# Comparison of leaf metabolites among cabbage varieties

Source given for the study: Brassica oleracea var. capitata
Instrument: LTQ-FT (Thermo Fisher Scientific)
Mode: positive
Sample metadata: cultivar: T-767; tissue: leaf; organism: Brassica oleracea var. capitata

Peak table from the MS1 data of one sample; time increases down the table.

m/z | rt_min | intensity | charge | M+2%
811.900 | 34.97 | 7.3e3 | - | -
551.853 | 35.00 | 2.7e4 | - | -
382.029 | 35.00 | 2.6e4 | - | -
381.036 | 35.00 | 2.5e4 | - | -
309.997 | 35.00 | 2.0e4 | - | -
541.274 | 35.00 | 9.0e3 | - | -
728.365 | 35.00 | 8.5e3 | - | -
249.206 | 35.03 | 2.1e4 | - | -
228.196 | 35.06 | 2.1e4 | - | -
379.045 | 35.06 | 1.0e4 | - | -
1124.722 | 35.06 | 9.1e3 | - | -
315.092 | 35.09 | 1.9e4 | - | -
1104.704 | 35.09 | 1.1e4 | - | -
195.087 | 35.09 | 8.0e3 | - | -
236.185 | 35.09 | 7.6e3 | - | -
378.048 | 35.09 | 6.8e3 | - | -
224.185 | 35.13 | 1.5e4 | - | -
241.074 | 35.13 | 1.4e4 | - | -
381.035 | 35.16 | 3.4e4 | - | -
541.614 | 35.16 | 1.1e4 | - | -
1101.762 | 35.16 | 7.1e3 | - | -
612.289 | 35.19 | 1.0e4 | - | -
389.111 | 35.22 | 7.7e3 | - | -
545.944 | 35.25 | 1.0e4 | - | -
239.212 | 35.25 | 7.1e3 | - | -
308.000 | 35.31 | 1.6e4 | - | -
811.904 | 35.31 | 1.6e4 | - | -
811.876 | 35.31 | 1.1e4 | - | -
382.029 | 35.38 | 2.6e4 | - | -
223.631 | 35.38 | 1.1e4 | - | -
207.159 | 35.38 | 7.5e3 | - | -
315.093 | 35.41 | 2.1e4 | - | -
309.997 | 35.41 | 1.9e4 | - | -
1141.655 | 35.41 | 1.1e4 | - | -
267.235 | 35.44 | 7.7e3 | - | -
610.211 | 35.47 | 1.3e4 | - | -
249.206 | 35.50 | 2.3e4 | - | -
540.593 | 35.50 | 1.2e4 | - | -
609.235 | 35.50 | 1.1e4 | - | -
540.604 | 35.53 | 1.4e4 | - | -
